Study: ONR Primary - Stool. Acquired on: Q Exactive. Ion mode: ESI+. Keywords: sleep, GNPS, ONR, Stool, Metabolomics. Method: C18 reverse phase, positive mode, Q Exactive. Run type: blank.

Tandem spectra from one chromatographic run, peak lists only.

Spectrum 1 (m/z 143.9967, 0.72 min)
122.0191 [0.55],
120.9807 [0.04],
120.0236 [0.32],
102.9702 [0.18],
97.0075 [0.12],
84.9597 [1.00],
78.9972 [0.05]

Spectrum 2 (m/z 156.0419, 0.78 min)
156.0419 [1.00],
133.9742 [0.03],
132.9587 [0.04],
131.9742 [0.28],
130.0631 [0.13],
115.9640 [0.18],
114.9654 [0.10],
113.9636 [0.60],
90.9476 [0.20],
74.9378 [0.03],
74.0967 [0.19],
73.9380 [0.05],
72.9374 [0.41],
56.9652 [0.03]

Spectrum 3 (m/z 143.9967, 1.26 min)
122.0191 [0.54],
120.9807 [0.05],
120.0235 [0.30],
102.9701 [0.17],
97.0074 [0.11],
84.9597 [1.00]

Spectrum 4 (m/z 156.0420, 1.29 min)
156.0420 [1.00],
140.9515 [0.02],
137.9635 [0.02],
132.9756 [0.05],
131.9742 [0.25],
130.0629 [0.15],
115.9640 [0.18],
114.9655 [0.09],
113.9637 [0.45],
90.9477 [0.19],
74.9376 [0.03],
74.0967 [0.14],
73.9377 [0.04],
72.9374 [0.37]

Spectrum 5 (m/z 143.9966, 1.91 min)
122.0191 [0.92],
121.9661 [0.13],
120.9808 [0.07],
120.0234 [0.58],
104.0085 [0.02],
102.9701 [0.17],
102.0128 [0.04],
97.0075 [0.21],
88.0232 [0.04],
84.9597 [1.00],
79.0180 [0.05],
78.9972 [0.05],
60.9868 [0.04]

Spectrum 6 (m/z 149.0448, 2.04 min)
149.0448 [1.00],
131.0859 [0.17],
130.9666 [0.59],
130.0284 [0.34],
125.9610 [0.59],
122.0199 [0.28],
121.0282 [0.33],
107.9504 [0.63],
93.0696 [0.21],
91.0574 [0.26],
89.9397 [0.27]

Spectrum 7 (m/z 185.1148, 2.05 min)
185.1148 [0.67],
163.1148 [0.08],
143.9965 [0.08],
125.9856 [0.05],
120.9639 [0.05],
119.9594 [0.04],
102.9703 [0.17],
93.0365 [0.08],
84.9597 [1.00],
79.0211 [0.05],
75.0264 [0.04],
61.0108 [0.04],
60.9580 [0.04]

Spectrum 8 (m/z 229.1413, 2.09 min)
229.1409 [1.00],
111.9291 [0.06],
71.9267 [0.04]

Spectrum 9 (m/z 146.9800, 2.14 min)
130.0287 [0.04],
128.9509 [0.04],
124.0148 [0.35],
123.9642 [1.00],
123.0232 [0.03],
122.0192 [0.11],
121.9661 [0.03],
119.0856 [0.04],
119.0488 [0.03],
105.9537 [0.09],
105.0698 [0.03],
91.0544 [0.03],
64.9275 [0.20]

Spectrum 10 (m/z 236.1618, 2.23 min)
236.1611 [1.00],
213.0115 [0.12]

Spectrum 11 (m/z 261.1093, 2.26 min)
261.1087 [1.00],
256.8854 [0.06],
84.9592 [0.16]

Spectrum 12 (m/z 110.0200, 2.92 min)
96.0091 [0.10],
88.0045 [0.04],
87.0040 [1.00],
86.0066 [0.04],
77.9989 [0.12]

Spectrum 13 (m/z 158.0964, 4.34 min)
158.0964 [1.00],
117.9599 [0.03],
115.9644 [0.03],
102.0913 [0.11],
57.0704 [0.03]

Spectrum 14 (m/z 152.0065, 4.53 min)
111.0201 [0.16],
110.0712 [0.47],
97.0095 [0.57],
95.0938 [0.10],
89.0018 [0.36],
88.0041 [1.00],
57.0787 [0.08]

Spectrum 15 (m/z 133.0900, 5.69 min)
123.9650 [0.10],
99.9700 [0.07],
98.0070 [0.11],
90.0010 [0.08],
89.0597 [1.00],
89.0019 [0.43],
64.9276 [0.11],
56.0149 [0.05]

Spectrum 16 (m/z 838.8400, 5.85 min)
430.9122 [0.11],
362.9260 [0.18],
226.9512 [1.00],
158.9640 [0.47],
90.9765 [0.44]

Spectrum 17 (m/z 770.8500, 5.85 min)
430.9152 [0.03],
362.9258 [0.14],
298.9232 [0.02],
294.9399 [0.03],
226.9732 [0.04],
226.9513 [1.00],
191.8954 [0.02],
158.9639 [0.60],
90.9766 [0.41]

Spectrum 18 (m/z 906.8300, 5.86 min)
526.2579 [0.04],
515.8795 [0.04],
465.3381 [0.04],
430.9138 [0.13],
362.9269 [0.23],
318.7317 [0.04],
226.9509 [1.00],
158.9638 [0.47],
90.9765 [0.37]

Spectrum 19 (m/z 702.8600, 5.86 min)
362.9286 [0.12],
294.9387 [0.03],
226.9512 [1.00],
158.9639 [0.59],
90.9766 [0.54]

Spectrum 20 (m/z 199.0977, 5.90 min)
177.9563 [1.00],
174.9930 [0.10],
174.1028 [0.13],
155.9745 [0.90],
137.9652 [0.13],
116.9806 [0.09],
114.9555 [0.14],
84.9382 [0.08],
56.9138 [0.08]

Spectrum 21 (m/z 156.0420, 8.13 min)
156.0420 [1.00],
133.9741 [0.11],
132.9761 [0.05],
131.9740 [0.44],
130.0627 [0.09],
115.9640 [0.22],
114.9654 [0.13],
113.9636 [0.97],
90.9476 [0.30],
74.9376 [0.10],
74.0965 [0.13],
73.9378 [0.11],
72.9373 [0.83],
56.9652 [0.11]

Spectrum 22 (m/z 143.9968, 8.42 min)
122.0192 [0.48],
120.9805 [0.06],
120.0236 [0.35],
102.9702 [0.19],
102.0131 [0.03],
97.0076 [0.09],
84.9598 [1.00],
78.9973 [0.03]

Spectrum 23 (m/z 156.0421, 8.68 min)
156.0421 [1.00],
133.9745 [0.04],
132.9758 [0.11],
131.9741 [0.42],
130.0628 [0.14],
115.9640 [0.26],
114.9660 [0.16],
113.9637 [0.93],
90.9478 [0.28],
74.9377 [0.04],
74.0968 [0.22],
73.9380 [0.09],
72.9374 [0.77],
56.9653 [0.15]

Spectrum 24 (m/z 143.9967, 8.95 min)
122.0191 [0.46],
120.9810 [0.06],
120.0235 [0.37],
102.9702 [0.15],
102.0130 [0.03],
97.0075 [0.12],
84.9597 [1.00],
78.9973 [0.03]

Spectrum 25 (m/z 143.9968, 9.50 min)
122.0192 [0.56],
120.9807 [0.05],
120.0236 [0.34],
102.9702 [0.18],
102.0131 [0.03],
97.0076 [0.15],
84.9597 [1.00],
78.9972 [0.03],
71.9521 [0.02]

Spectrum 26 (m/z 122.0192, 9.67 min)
122.0191 [1.00],
120.0233 [0.01],
116.9660 [0.03],
104.0091 [0.02],
102.9703 [0.04],
100.0243 [0.01],
99.0030 [0.04],
97.0076 [0.24],
84.9597 [0.15],
78.9972 [0.06],
62.9295 [0.01],
60.9870 [0.01],
56.9652 [0.01]

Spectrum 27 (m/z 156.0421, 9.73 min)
156.0422 [1.00],
133.9744 [0.03],
132.9756 [0.04],
131.9741 [0.36],
130.0629 [0.11],
115.9638 [0.20],
114.9646 [0.11],
113.9637 [0.65],
90.9477 [0.22],
74.9377 [0.04],
74.0966 [0.18],
73.9380 [0.08],
72.9374 [0.57],
56.9652 [0.12]

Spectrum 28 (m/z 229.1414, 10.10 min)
229.1409 [1.00],
192.9012 [0.05],
109.1005 [0.11],
88.8701 [0.04],
67.0544 [0.07],
58.9546 [0.04]

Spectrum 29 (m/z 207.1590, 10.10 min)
162.0067 [0.06],
149.0595 [0.08],
143.9966 [0.32],
125.9860 [0.20],
120.9805 [0.03],
102.9702 [0.14],
84.9597 [1.00]

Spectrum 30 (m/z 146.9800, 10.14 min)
146.9804 [0.05],
142.0257 [0.04],
130.0289 [0.03],
128.9505 [0.03],
124.0148 [0.44],
123.9643 [1.00],
122.0190 [0.08],
119.0855 [0.07],
105.9536 [0.10],
105.0694 [0.04],
97.0077 [0.03],
91.0540 [0.04],
64.9275 [0.23]

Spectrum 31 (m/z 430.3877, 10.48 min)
430.3900 [0.10],
312.2966 [0.06],
311.2938 [0.61],
181.8710 [0.04],
138.9616 [0.05],
98.9841 [1.00],
74.9995 [0.04]

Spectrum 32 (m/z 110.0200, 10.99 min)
96.0094 [0.07],
87.0041 [1.00],
77.9990 [0.14],
67.0545 [0.02]

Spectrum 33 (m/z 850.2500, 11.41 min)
652.3436 [0.08],
429.0850 [0.14],
373.0834 [0.10],
371.1003 [0.26],
359.0279 [0.46],
355.0688 [0.80],
299.0605 [0.56],
285.0096 [0.46],
281.0510 [0.11],
225.0435 [0.14],
223.0634 [0.09],
167.0554 [0.16],
91.0573 [1.00],
73.0472 [0.37]

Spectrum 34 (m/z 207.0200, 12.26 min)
184.0021 [0.10],
165.9909 [0.06],
156.9903 [0.03],
133.9745 [0.29],
116.9721 [0.06],
115.9640 [1.00]

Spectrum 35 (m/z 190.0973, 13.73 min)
190.0941 [1.00],
173.0821 [0.33],
172.0867 [0.25],
162.1024 [0.09],
149.0822 [0.32],
149.0707 [0.16],
149.0238 [0.06],
148.0869 [0.54],
125.0711 [0.24],
109.0764 [0.07],
109.0400 [0.07],
108.0557 [0.41],
107.0602 [0.36],
87.9769 [0.08]

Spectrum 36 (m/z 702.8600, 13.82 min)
362.9270 [0.12],
294.9381 [0.04],
226.9516 [1.00],
158.9641 [0.51],
90.9767 [0.45]

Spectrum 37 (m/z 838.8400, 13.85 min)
669.0186 [0.03],
430.9128 [0.15],
362.9267 [0.24],
294.9379 [0.03],
255.1244 [0.02],
226.9514 [1.00],
158.9640 [0.57],
158.8276 [0.02],
90.9766 [0.48],
86.1043 [0.02]

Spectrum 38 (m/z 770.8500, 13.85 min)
693.4299 [0.02],
692.4441 [0.03],
659.4142 [0.02],
464.2944 [0.02],
444.4941 [0.02],
430.9144 [0.03],
375.3706 [0.02],
362.9273 [0.20],
294.9391 [0.03],
226.9515 [1.00],
158.9641 [0.54],
91.9092 [0.02],
90.9767 [0.43]

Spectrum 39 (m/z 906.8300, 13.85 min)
783.6641 [0.05],
466.5658 [0.04],
430.9100 [0.07],
362.9265 [0.17],
254.2407 [0.04],
226.9515 [1.00],
184.2074 [0.04],
182.9223 [0.03],
158.9642 [0.59],
151.8264 [0.03],
90.9766 [0.42]

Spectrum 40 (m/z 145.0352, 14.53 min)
145.0350 [0.02],
122.0192 [1.00],
121.9661 [0.14],
104.0083 [0.03],
97.0075 [0.09],
84.9598 [0.12],
78.9972 [0.02],
62.9294 [0.03]

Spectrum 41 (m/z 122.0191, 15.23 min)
122.0191 [1.00],
120.0242 [0.01],
116.9661 [0.04],
104.0086 [0.01],
102.9700 [0.03],
100.0240 [0.01],
99.0031 [0.04],
97.0075 [0.25],
95.0486 [0.01],
84.9596 [0.13],
80.9451 [0.02],
78.9972 [0.04],
62.9294 [0.01],
60.9869 [0.01]

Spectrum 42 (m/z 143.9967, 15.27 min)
122.0191 [0.48],
121.9661 [0.03],
120.9809 [0.05],
120.0235 [0.33],
102.9702 [0.17],
102.9482 [0.02],
97.0076 [0.11],
84.9597 [1.00],
78.9970 [0.03]

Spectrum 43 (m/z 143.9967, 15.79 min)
122.0192 [0.48],
120.9808 [0.05],
120.0235 [0.29],
102.9702 [0.20],
102.9481 [0.03],
102.0133 [0.02],
97.0075 [0.13],
84.9598 [1.00],
78.9971 [0.03]
